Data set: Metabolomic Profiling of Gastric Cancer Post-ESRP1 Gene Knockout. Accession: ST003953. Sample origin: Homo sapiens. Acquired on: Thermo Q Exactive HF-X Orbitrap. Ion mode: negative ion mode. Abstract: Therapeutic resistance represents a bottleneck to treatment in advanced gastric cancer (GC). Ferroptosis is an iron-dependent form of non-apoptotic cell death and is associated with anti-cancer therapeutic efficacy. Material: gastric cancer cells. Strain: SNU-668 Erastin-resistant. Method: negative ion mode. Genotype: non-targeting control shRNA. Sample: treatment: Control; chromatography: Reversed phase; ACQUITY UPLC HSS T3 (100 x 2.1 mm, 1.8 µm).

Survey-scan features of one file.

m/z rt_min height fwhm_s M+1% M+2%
342.1666 3.56 5.3e5 4 18 -
277.1224 3.57 7.5e5 3 16 -
110.9249 3.57 1.0e6 11 - -
985.4936 3.58 3.4e5 8 - -
96.9590 3.59 2.6e6 11 - -
80.9737 3.59 2.0e6 2 - -
110.9249 3.59 1.0e6 1 - -
638.3507 3.59 3.1e5 7 36 -
89.0074 3.60 3.4e5 7 - -
90.9862 3.61 6.9e5 2 - -
91.0196 3.61 3.2e5 2 - -
108.9009 3.61 4.9e5 20 - -
121.0284 3.61 4.7e5 182 - -
94.9239 3.62 1.9e6 37 - -
618.2073 3.63 9.1e5 3 30 -
128.8911 3.64 1.7e6 12 - -
92.9269 3.64 2.7e6 6 - -
80.9737 3.65 2.3e6 4 - -
96.9685 3.65 1.5e6 1 - -
110.9249 3.65 1.2e6 7 - -
89.0387 3.65 3.4e5 6 - -
422.1562 3.66 3.5e5 3 - -
178.0502 3.66 3.5e5 4 - -
92.9269 3.67 2.6e6 2 - -
252.0874 3.67 1.3e6 3 15 -
96.9685 3.67 1.3e6 2 - -
120.9538 3.67 1.1e6 17 - -
401.2034 3.67 3.8e5 3 - -
130.0863 3.69 1.7e6 4 - -
356.1822 3.69 5.5e5 3 20 -
573.3241 3.69 3.5e5 3 - -
197.8583 3.70 3.0e5 8 - -
128.8911 3.70 1.9e6 4 - -
94.9240 3.71 2.0e6 3 - -
174.9553 3.71 1.1e6 72 - -
128.8911 3.71 2.0e6 1 - -
358.1978 3.73 2.8e5 3 - -
92.9269 3.73 2.9e6 4 - -
108.9008 3.73 6.1e5 8 - -
110.8978 3.73 3.7e5 31 - -
89.0076 3.74 3.4e5 4 - -
80.9737 3.75 2.3e6 6 - -
342.1665 3.75 3.3e5 9 - -
128.8914 3.75 1.8e6 2 - -
810.8208 3.75 6.0e5 2 88 -
197.7559 3.76 2.9e5 4 - -
80.9737 3.76 2.2e6 1 - -
842.8938 3.77 4.0e5 3 33 -
742.8232 3.77 3.5e5 3 79 -
219.8620 3.77 3.0e5 32 - -
92.9269 3.77 2.8e6 2 - -
128.8911 3.77 2.1e6 2 - -
130.0863 3.77 1.8e6 2 - -
120.9537 3.77 1.3e6 6 - -
745.3363 3.77 6.3e5 3 49 -
89.0387 3.78 3.3e5 5 - -
197.8583 3.78 2.9e5 5 - -
94.9241 3.79 1.8e6 2 - -
92.9269 3.79 3.0e6 5 - -
843.3949 3.79 2.9e5 3 - -
96.9590 3.80 2.3e6 5 - -
318.1090 3.80 1.5e6 3 17 -
96.9685 3.80 1.4e6 78 - -
80.9737 3.81 2.4e6 4 - -
389.1461 3.81 3.2e5 3 26 -
388.2003 3.81 3.2e5 7 - -
94.9239 3.81 2.0e6 2 - -
166.9235 3.82 3.0e5 62 - -
130.0863 3.83 1.8e6 5 - -
120.9537 3.83 1.4e6 5 - -
197.7558 3.83 3.0e5 5 - -
130.9826 3.84 1.4e6 28 - -
96.9589 3.84 2.1e6 2 - -
164.9264 3.85 7.9e5 132 - -
89.0387 3.85 3.2e5 5 - -
197.8585 3.85 2.9e5 5 - -
188.0920 3.86 1.2e6 3 15 -
484.2403 3.86 7.3e5 3 20 -
122.8931 3.87 7.2e5 21 - -
223.8483 3.88 7.1e5 110 15 40
128.8911 3.88 2.7e6 7 - -
80.9737 3.88 2.7e6 11 - -
96.9589 3.88 2.2e6 2 - -
131.0703 3.88 6.4e5 4 - -
217.8650 3.89 1.3e6 118 - -
190.9277 3.89 3.7e5 60 - -
344.1821 3.89 3.3e5 2 - -
614.7592 3.89 3.3e5 3 - -
96.9590 3.90 2.3e6 2 - -
530.2454 3.90 1.4e6 3 27 -
678.7887 3.90 4.2e5 2 70 -
197.7556 3.90 3.1e5 4 - -
652.2092 3.92 2.9e5 3 33 -
273.1277 3.93 3.1e6 4 12 5
110.9249 3.93 1.7e6 8 - -
358.1979 3.93 9.2e5 3 20 -
197.8584 3.93 3.4e5 5 - -
613.2824 3.93 3.0e5 3 39 -
189.8699 3.94 5.4e5 97 - -
128.8911 3.94 2.7e6 5 - -
